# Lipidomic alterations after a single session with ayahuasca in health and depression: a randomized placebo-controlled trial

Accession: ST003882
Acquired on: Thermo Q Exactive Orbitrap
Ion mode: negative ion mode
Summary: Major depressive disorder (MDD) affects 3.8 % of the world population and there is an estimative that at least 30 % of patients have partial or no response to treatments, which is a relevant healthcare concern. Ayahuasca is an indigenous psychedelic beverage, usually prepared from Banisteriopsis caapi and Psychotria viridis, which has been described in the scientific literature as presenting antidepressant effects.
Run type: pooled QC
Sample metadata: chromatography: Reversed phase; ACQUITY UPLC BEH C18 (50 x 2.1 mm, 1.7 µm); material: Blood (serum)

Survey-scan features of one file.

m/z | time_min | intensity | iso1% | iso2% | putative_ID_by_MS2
348.902 | 0.14 | 1.4e6 | 15 | 13 |
252.915 | 0.14 | 8.6e5 | - | - |
270.925 | 0.14 | 7.7e5 | - | - |
426.879 | 0.14 | 6.1e5 | 28 | 22 |
137.027 | 0.14 | 5.6e5 | - | - |
340.930 | 0.14 | 5.2e5 | - | - |
133.014 | 0.15 | 1.1e6 | - | - | Malic acid, C4H6O5 [M-H]-
134.895 | 0.25 | 7.6e5 | - | - |
194.906 | 0.26 | 2.9e6 | - | - |
272.883 | 0.26 | 7.9e5 | - | - |
116.929 | 0.28 | 7.2e5 | - | - |
424.856 | 0.33 | 6.2e5 | - | - |
335.896 | 0.33 | 5.0e5 | - | - |
412.874 | 0.35 | 1.2e6 | - | - |
348.875 | 0.35 | 1.1e6 | 17 | 13 |
414.871 | 0.35 | 6.2e5 | 21 | 11 |
448.846 | 0.37 | 7.3e5 | 33 | - |
520.844 | 0.37 | 6.0e5 | - | - |
330.956 | 0.37 | 4.8e5 | - | - |
235.953 | 0.38 | 3.3e6 | - | - |
346.879 | 0.38 | 2.2e6 | 21 | - |
550.769 | 0.42 | 5.0e5 | - | - |
313.931 | 0.48 | 8.6e6 | - | - |
391.908 | 0.48 | 3.7e6 | 21 | 15 |
508.812 | 0.48 | 1.2e6 | - | - |
469.885 | 0.48 | 1.0e6 | - | - |
373.897 | 0.48 | 7.8e5 | - | - |
628.746 | 0.48 | 5.1e5 | - | - |
315.927 | 0.49 | 9.7e5 | - | - |
434.861 | 0.49 | 4.8e5 | 30 | - |
314.929 | 0.53 | 1.6e6 | - | - |
295.920 | 0.54 | 6.2e5 | - | - |
380.032 | 0.57 | 7.8e5 | 27 | - |
355.978 | 0.59 | 8.4e5 | - | - |
209.969 | 0.62 | 5.1e5 | - | - |
468.281 | 0.63 | 1.7e6 | - | - |
137.027 | 0.65 | 5.0e5 | - | - |
169.929 | 0.68 | 9.4e5 | - | - |
374.895 | 0.68 | 7.4e5 | - | - |
146.966 | 0.70 | 1.4e7 | - | - |
167.932 | 0.70 | 2.7e6 | - | - |
121.944 | 0.72 | 7.2e5 | - | - |
334.896 | 0.73 | 9.5e5 | - | - |
270.898 | 0.73 | 6.0e5 | - | - |
208.935 | 0.74 | 4.7e7 | - | - |
210.931 | 0.74 | 1.9e7 | - | - |
187.007 | 0.74 | 1.5e7 | 7 | 4 |
172.991 | 0.74 | 3.2e6 | - | - |
139.007 | 0.74 | 2.3e6 | - | - | C3H7O4S-
441.263 | 0.74 | 2.2e6 | 23 | 35 |
250.981 | 0.74 | 2.1e6 | - | - |
353.013 | 0.74 | 2.1e6 | 19 | 50 |
132.868 | 0.74 | 1.4e6 | - | - |
280.974 | 0.74 | 1.2e6 | - | - |
212.928 | 0.74 | 1.1e6 | - | - |
203.002 | 0.74 | 8.8e5 | - | - |
188.986 | 0.74 | 8.7e5 | - | - |
134.865 | 0.74 | 8.6e5 | - | - |
212.002 | 0.74 | 8.2e5 | - | - |
130.957 | 0.74 | 6.2e5 | - | - |
254.882 | 0.74 | 5.6e5 | - | - |
282.971 | 0.74 | 4.9e5 | - | - |
169.834 | 0.74 | 4.7e5 | - | - |
167.021 | 0.76 | 9.6e6 | 5 | - |
209.934 | 0.76 | 4.4e6 | 10 | 36 |
134.895 | 0.76 | 3.2e6 | - | - |
136.892 | 0.76 | 9.5e5 | - | - |
252.979 | 0.76 | 8.3e5 | - | - |
268.801 | 0.76 | 6.4e5 | - | - |
154.919 | 0.76 | 5.9e5 | - | - |
188.035 | 0.76 | 5.3e5 | - | - |
234.859 | 0.76 | 4.8e5 | - | - |
116.972 | 0.77 | 1.8e6 | - | - |
367.158 | 0.77 | 7.7e5 | 20 | - |
118.969 | 0.77 | 6.9e5 | - | - |
256.919 | 0.77 | 6.7e5 | - | - |
286.912 | 0.78 | 1.8e7 | - | - |
288.909 | 0.78 | 7.4e6 | - | - |
364.889 | 0.78 | 4.4e6 | 19 | 46 |
313.931 | 0.78 | 3.4e6 | - | - |
287.911 | 0.78 | 2.7e6 | - | - |
142.020 | 0.78 | 2.3e6 | - | - |
268.901 | 0.78 | 1.3e6 | - | - |
391.908 | 0.78 | 1.2e6 | - | - |
370.869 | 0.78 | 1.1e6 | - | - |
346.878 | 0.78 | 1.1e6 | - | - |
442.866 | 0.78 | 1.1e6 | - | - |
289.908 | 0.78 | 9.9e5 | - | - |
128.035 | 0.78 | 7.1e5 | - | - |
290.906 | 0.78 | 5.2e5 | - | - |
336.893 | 0.78 | 4.9e5 | - | - |
127.001 | 0.79 | 1.8e6 | - | - |
328.959 | 0.79 | 7.9e5 | - | - |
200.945 | 0.79 | 6.5e5 | - | - |
348.875 | 0.79 | 4.7e5 | - | - |
119.947 | 0.81 | 2.4e6 | - | - |
121.944 | 0.81 | 7.0e5 | - | - |
142.020 | 0.85 | 3.0e6 | - | - |
141.053 | 0.85 | 6.0e5 | - | - |
141.011 | 0.85 | 4.9e5 | - | - |
293.176 | 0.87 | 2.2e6 | 16 | - |
297.153 | 0.89 | 6.2e5 | 14 | - |
314.928 | 0.90 | 1.6e6 | - | - |
311.169 | 0.90 | 1.5e6 | 15 | - |
414.887 | 0.90 | 5.6e5 | 24 | - |
274.972 | 0.90 | 5.5e5 | - | - |
265.148 | 0.90 | 5.5e5 | - | - |
374.894 | 0.92 | 9.9e5 | - | - |
355.978 | 0.92 | 5.4e5 | - | - |
143.108 | 0.93 | 1.6e6 | - | - | C8H15O2-
215.033 | 0.95 | 1.4e7 | 5 | 34 |
242.052 | 0.95 | 3.4e6 | 6 | 2 | C6H12NO9-
179.056 | 0.95 | 2.7e6 | 7 | - |
142.020 | 0.96 | 3.3e6 | - | - |
161.045 | 0.96 | 5.4e5 | - | - |
269.088 | 0.96 | 5.2e5 | - | - | C9H17O9-
143.108 | 0.98 | 2.2e6 | - | - | C8H15O2-
305.023 | 0.98 | 2.1e6 | 11 | - |
387.026 | 0.98 | 8.4e5 | 11 | - |
141.012 | 0.98 | 5.0e5 | - | - |
127.001 | 0.99 | 2.3e6 | - | - |
435.202 | 1.03 | 5.3e6 | 26 | 4 | C23H31O8-
411.158 | 1.04 | 9.7e5 | 22 | 35 |
438.177 | 1.04 | 7.7e5 | 27 | - |
180.067 | 1.06 | 5.2e5 | - | - |
203.083 | 1.11 | 5.2e5 | 13 | - |
141.011 | 1.12 | 4.9e5 | - | - |
142.020 | 1.16 | 2.8e6 | - | - |
130.087 | 1.16 | 1.3e6 | 6 | - |
127.001 | 1.17 | 1.7e6 | - | - |
164.072 | 1.17 | 5.7e5 | - | - | C9H10NO2-
179.071 | 1.22 | 7.5e5 | 13 | - |
142.020 | 1.26 | 2.6e6 | - | - |
127.001 | 1.36 | 1.6e6 | - | - |
339.200 | 1.36 | 6.4e5 | - | - |
156.991 | 1.38 | 5.1e6 | 4 | 7 |
473.218 | 1.38 | 1.3e6 | 27 | 6 |
127.001 | 1.46 | 1.4e6 | - | - |
448.174 | 1.54 | 8.9e6 | 20 | 3 |
445.200 | 1.54 | 5.2e6 | 20 | 4 |
421.155 | 1.54 | 4.9e6 | 18 | 32 |
469.140 | 1.54 | 8.1e5 | 24 | 30 |
127.001 | 1.57 | 1.5e6 | - | - |
233.103 | 1.57 | 5.9e5 | - | - |
143.108 | 1.62 | 1.6e6 | - | - | C8H15O2-
292.891 | 1.80 | 1.4e6 | - | - |
468.281 | 1.83 | 9.9e5 | - | - |
391.908 | 1.83 | 6.1e5 | - | - |
223.020 | 1.90 | 9.7e6 | 6 | 1 |
358.946 | 1.90 | 8.3e5 | 11 | - |
143.991 | 1.90 | 4.8e5 | - | - |
373.010 | 1.90 | 4.8e5 | - | - |
141.017 | 1.91 | 1.4e8 | 4 | 1 |
305.023 | 1.91 | 9.8e6 | 8 | 2 |
387.026 | 1.91 | 4.4e6 | 10 | 3 |
127.001 | 1.91 | 4.1e6 | 3 | - |
254.961 | 1.91 | 2.6e6 | - | - |
469.029 | 1.91 | 1.2e6 | 15 | - |
396.931 | 1.91 | 8.2e5 | 16 | 11 |
291.007 | 1.91 | 7.1e5 | 9 | - |
276.943 | 1.91 | 6.1e5 | - | - |
418.913 | 1.91 | 5.2e5 | 20 | - |
209.004 | 1.91 | 5.1e5 | - | - |
381.009 | 1.91 | 5.0e5 | - | - |
551.032 | 1.91 | 4.7e5 | - | - |
440.949 | 1.91 | 4.7e5 | 17 | - |
336.964 | 1.93 | 7.6e5 | 13 | - |
146.966 | 1.95 | 2.6e7 | - | - |
127.001 | 1.98 | 2.3e6 | - | - |
277.217 | 2.08 | 6.8e5 | 18 | - |
227.202 | 2.16 | 3.1e6 | 14 | - | C14H27O2-
119.947 | 2.22 | 1.2e6 | - | - |
119.947 | 2.36 | 1.2e6 | - | - |
253.217 | 2.43 | 1.8e6 | 18 | - |
142.020 | 2.45 | 1.9e6 | - | - |
233.924 | 2.53 | 9.0e5 | - | - |
303.233 | 2.62 | 1.1e6 | 22 | - |
234.921 | 2.69 | 6.6e5 | - | - |
310.902 | 2.89 | 2.0e6 | - | - |
292.892 | 2.90 | 2.1e6 | - | - |
279.233 | 2.91 | 8.3e6 | 19 | 2 |
292.946 | 2.97 | 6.3e5 | - | - |
232.925 | 3.04 | 6.7e6 | - | - |
167.932 | 3.04 | 4.4e6 | - | - |
169.929 | 3.04 | 1.4e6 | - | - |
370.869 | 3.04 | 9.7e5 | 28 | 22 |
301.166 | 3.14 | 2.4e6 | 12 | 7 |
361.187 | 3.14 | 2.1e6 | 22 | 6 |
355.978 | 3.16 | 5.5e5 | - | - |
208.935 | 3.30 | 2.1e6 | - | - |
209.969 | 3.30 | 6.6e5 | - | - |
219.007 | 3.37 | 8.5e5 | - | - |
201.025 | 3.42 | 2.6e7 | 10 | 14 |
374.992 | 3.42 | 3.2e6 | 12 | - |
359.015 | 3.42 | 2.3e6 | - | - |
288.909 | 3.42 | 9.9e5 | - | - |
456.995 | 3.42 | 9.1e5 | 13 | - |
270.926 | 3.42 | 6.2e5 | - | - |
216.992 | 3.42 | 5.5e5 | - | - |
254.949 | 3.43 | 2.2e6 | - | - |
235.953 | 3.43 | 1.3e6 | - | - |
236.992 | 3.44 | 4.4e6 | - | - |
283.029 | 3.44 | 2.3e6 | 16 | 3 |
217.039 | 3.45 | 6.9e5 | - | - |
255.949 | 3.45 | 5.1e5 | - | - |
220.996 | 3.47 | 1.6e6 | - | - |
187.010 | 3.47 | 1.1e6 | 11 | - |
237.992 | 3.47 | 6.3e5 | - | - |
217.014 | 3.47 | 4.9e5 | - | - |
360.017 | 3.48 | 5.0e5 | - | - |
346.878 | 3.48 | 4.7e5 | - | - |
238.989 | 3.49 | 6.3e5 | - | - |
364.889 | 3.50 | 7.4e5 | 23 | - |
313.931 | 3.55 | 2.9e6 | - | - |
391.908 | 3.64 | 1.1e6 | - | - |
210.932 | 3.81 | 8.5e5 | - | - |
286.912 | 3.82 | 2.2e6 | - | - |
337.236 | 3.89 | 8.5e5 | 22 | - |
255.233 | 3.90 | 2.2e7 | 17 | 1 |
351.221 | 3.91 | 9.2e5 | 19 | - |
377.236 | 4.33 | 5.6e5 | 27 | - |
281.249 | 4.34 | 1.4e7 | 20 | 2 |
363.252 | 4.34 | 5.5e5 | 26 | - |
269.249 | 4.86 | 1.1e6 | 16 | - |
389.291 | 5.22 | 2.0e6 | 23 | - |
695.312 | 5.22 | 1.0e6 | 37 | 13 |
389.291 | 5.45 | 6.4e7 | 24 | 3 |
365.246 | 5.45 | 5.3e6 | 21 | 34 |
375.275 | 5.45 | 1.4e6 | 18 | - |
112.986 | 5.45 | 1.2e6 | - | - |
519.279 | 5.45 | 7.8e5 | 36 | - |
441.263 | 5.46 | 5.8e6 | 28 | 33 |
578.346 | 5.61 | 8.1e5 | 34 | - |
283.264 | 5.78 | 2.5e7 | 19 | 2 |
379.252 | 5.79 | 9.7e5 | 23 | - |
365.267 | 5.79 | 8.2e5 | 33 | - |
540.321 | 6.34 | 5.8e5 | - | - |
554.346 | 6.38 | 4.9e5 | 34 | - |
554.346 | 7.05 | 3.8e6 | 27 | 6 |
417.322 | 7.11 | 1.4e6 | 23 | - | C23H45O6-
580.362 | 7.26 | 5.1e5 | 37 | - | C28H55NO9P-
417.322 | 7.48 | 3.9e7 | 25 | 4 |
393.278 | 7.48 | 3.3e6 | 22 | 32 |
403.306 | 7.48 | 1.0e6 | 24 | - |
546.259 | 8.00 | 2.6e6 | 34 | - |
311.296 | 8.07 | 5.2e5 | - | - |
686.569 | 8.16 | 6.0e5 | 52 | - |
762.585 | 8.19 | 7.9e5 | - | - |
279.233 | 8.19 | 6.2e5 | - | - |
468.282 | 8.25 | 4.8e7 | 28 | 5 |
489.247 | 8.25 | 2.4e6 | 29 | 40 |
519.240 | 8.25 | 1.6e6 | - | - |
761.581 | 8.25 | 1.4e6 | - | - |
521.237 | 8.25 | 7.7e5 | 37 | - |
844.608 | 8.33 | 5.9e5 | - | - |
520.241 | 8.36 | 5.6e5 | - | - |
112.986 | 8.38 | 2.5e6 | - | - |
471.281 | 8.41 | 7.5e5 | - | - |
437.276 | 8.41 | 6.1e5 | - | - |
443.247 | 8.45 | 1.3e6 | 34 | 18 |
479.224 | 8.46 | 4.7e5 | - | - |
452.295 | 8.50 | 5.3e6 | - | - |
465.335 | 8.50 | 1.1e6 | 30 | - |
459.328 | 8.50 | 6.1e5 | - | - |
465.581 | 8.50 | 5.0e5 | - | - |
661.526 | 8.51 | 1.1e6 | 48 | - |
469.311 | 8.51 | 6.4e5 | - | - |
281.249 | 8.53 | 7.4e5 | 26 | - |
840.576 | 8.54 | 5.6e5 | - | - |
453.288 | 8.59 | 1.4e6 | - | - |
375.293 | 8.59 | 4.9e5 | - | - |
445.257 | 8.62 | 5.2e5 | - | - |
846.621 | 8.62 | 5.1e5 | - | - |
445.353 | 8.66 | 1.0e6 | 31 | - |
683.594 | 8.69 | 1.2e6 | 50 | - |
466.309 | 8.71 | 1.0e8 | - | - |
441.263 | 8.71 | 2.9e7 | 27 | 35 |
467.306 | 8.71 | 2.0e7 | 27 | - |
389.309 | 8.71 | 1.1e7 | 24 | - |
519.279 | 8.71 | 4.2e6 | 32 | 9 |
543.285 | 8.71 | 2.8e6 | 42 | - |
112.986 | 8.71 | 2.6e6 | - | - |
483.263 | 8.71 | 9.8e5 | - | - |
853.589 | 8.71 | 8.9e5 | 55 | - |
465.352 | 8.71 | 8.3e5 | - | - |
539.325 | 8.71 | 7.6e5 | - | - |
493.338 | 8.72 | 5.7e6 | - | - |
406.289 | 8.72 | 2.0e6 | - | - |
689.558 | 8.72 | 1.4e6 | 53 | - |
547.313 | 8.72 | 1.0e6 | - | - |
531.285 | 8.72 | 5.1e5 | - | - |
396.348 | 8.74 | 7.0e5 | 35 | - |
465.263 | 8.77 | 6.0e5 | 37 | - |
885.550 | 8.78 | 1.9e6 | 46 | 14 |
465.342 | 8.79 | 2.0e6 | 28 | - |
137.027 | 8.81 | 4.7e5 | - | - |
580.339 | 8.83 | 5.0e5 | - | - |
861.550 | 8.83 | 4.7e5 | - | - |
365.266 | 8.90 | 7.4e5 | - | - |
465.034 | 8.90 | 5.0e5 | - | - |
451.292 | 8.91 | 1.8e7 | - | - |
405.286 | 8.91 | 8.5e6 | - | - |
543.229 | 8.91 | 7.2e5 | - | - |
407.282 | 8.92 | 6.2e5 | - | - |
670.297 | 8.92 | 5.6e5 | - | - |
557.300 | 8.93 | 4.9e5 | - | - |
603.251 | 8.97 | 8.4e5 | - | - |
465.307 | 8.98 | 3.0e8 | - | - |
444.263 | 8.98 | 3.0e6 | - | - |
601.309 | 8.98 | 1.2e6 | 43 | - |
465.568 | 8.98 | 5.9e5 | - | - |
509.354 | 8.98 | 5.8e5 | - | - |
591.280 | 8.99 | 4.4e6 | - | - |
494.341 | 8.99 | 1.9e6 | - | - |
618.324 | 8.99 | 7.3e5 | - | - |
639.264 | 8.99 | 5.8e5 | - | - |
507.478 | 8.99 | 5.6e5 | - | - |
124.991 | 9.03 | 2.1e6 | - | - |
564.344 | 9.03 | 1.3e6 | 39 | - |
547.296 | 9.03 | 5.2e5 | - | - |
479.322 | 9.04 | 1.2e6 | - | - |
466.282 | 9.04 | 5.3e5 | - | - |
616.326 | 9.15 | 5.2e6 | 42 | - |
555.303 | 9.15 | 2.7e6 | 44 | - |
592.282 | 9.15 | 1.8e6 | - | - |
585.331 | 9.15 | 7.2e5 | 40 | - |
675.291 | 9.15 | 6.7e5 | - | - |
865.580 | 9.16 | 6.5e5 | - | - |
339.327 | 9.16 | 4.9e5 | - | - |
864.576 | 9.27 | 1.1e6 | - | - | PC 38:6, C46H80NO8P [M+CH3COO]-
496.313 | 9.39 | 8.7e5 | - | - |
509.359 | 9.46 | 5.3e5 | - | - |
615.324 | 9.94 | 1.1e7 | - | - |
618.299 | 9.94 | 4.7e6 | 41 | 20 |
593.277 | 9.94 | 2.2e6 | 36 | - |
669.296 | 9.94 | 1.4e6 | - | - |
670.574 | 9.99 | 1.5e6 | 49 | 13 |
582.377 | 9.99 | 9.9e5 | - | - | LPC 18:0, C26H54NO7P [M+CH3COO]-
643.555 | 9.99 | 8.7e5 | 46 | 37 |
667.600 | 10.00 | 3.4e6 | 44 | 12 |
841.580 | 10.01 | 8.1e5 | - | - |
549.525 | 10.04 | 5.1e5 | - | - |
840.576 | 10.07 | 1.7e6 | - | - |
511.331 | 10.11 | 6.7e5 | - | - |
508.357 | 10.12 | 6.2e6 | - | - |
377.058 | 10.12 | 7.4e5 | - | - |
228.040 | 10.13 | 6.2e5 | - | - |
485.306 | 10.13 | 5.6e5 | - | - |
447.333 | 10.13 | 4.8e5 | 33 | - |
510.329 | 10.16 | 1.9e6 | - | - |
507.354 | 10.17 | 1.8e7 | - | - | C26H51O9-
483.310 | 10.19 | 1.5e6 | 34 | - |
509.355 | 10.19 | 1.1e6 | - | - |
367.358 | 10.24 | 7.4e5 | 23 | - |
317.037 | 10.29 | 1.5e6 | - | - |
353.014 | 10.31 | 7.5e5 | - | - |
311.902 | 10.37 | 5.3e5 | - | - |
997.829 | 10.38 | 1.0e6 | 62 | 39 |
766.288 | 10.38 | 5.1e5 | - | - |
519.279 | 10.41 | 2.5e6 | - | - |
968.824 | 10.41 | 7.0e5 | 59 | - |
390.914 | 10.41 | 5.9e5 | - | - |
155.947 | 10.41 | 5.0e5 | - | - |
451.292 | 10.42 | 8.4e6 | - | - |
965.851 | 10.42 | 1.8e6 | 68 | 27 |
741.297 | 10.42 | 9.1e5 | - | - |
941.805 | 10.42 | 6.5e5 | 74 | 54 |
202.987 | 10.43 | 4.6e6 | - | - |
360.977 | 10.43 | 5.0e5 | - | - |
154.947 | 10.44 | 4.7e6 | - | - |
233.924 | 10.44 | 9.2e5 | - | - |
336.910 | 10.44 | 8.6e5 | - | - |
173.957 | 10.44 | 8.5e5 | - | - |
543.230 | 10.44 | 7.3e5 | - | - |
765.287 | 10.44 | 7.0e5 | - | - |
591.572 | 10.45 | 9.8e5 | 60 | - |
675.291 | 10.45 | 7.0e5 | - | - |
743.295 | 10.45 | 5.0e5 | - | - |
768.315 | 10.45 | 4.7e5 | 66 | 55 |
292.892 | 10.47 | 2.3e6 | - | - |
254.949 | 10.47 | 1.8e6 | - | - |
434.861 | 10.47 | 9.1e5 | - | - |
643.355 | 10.47 | 5.5e5 | - | - |
392.905 | 10.47 | 5.5e5 | - | - |
172.958 | 10.48 | 7.9e6 | - | - |
310.902 | 10.48 | 2.1e6 | - | - |
288.909 | 10.48 | 5.2e5 | - | - |
540.321 | 10.49 | 1.7e7 | 36 | - |
523.331 | 10.49 | 9.1e6 | 40 | 16 |
591.318 | 10.49 | 3.0e6 | 33 | 13 |
444.262 | 10.49 | 1.8e6 | - | - |
519.240 | 10.49 | 1.3e6 | - | - |
633.327 | 10.49 | 9.1e5 | 44 | 55 |
406.289 | 10.49 | 8.5e5 | - | - |
520.282 | 10.49 | 8.2e5 | - | - |
660.346 | 10.49 | 8.1e5 | 66 | - |
801.264 | 10.49 | 8.1e5 | - | - |
381.374 | 10.49 | 7.4e5 | - | - |
615.271 | 10.49 | 7.2e5 | 57 | - |
803.262 | 10.49 | 6.9e5 | - | - |
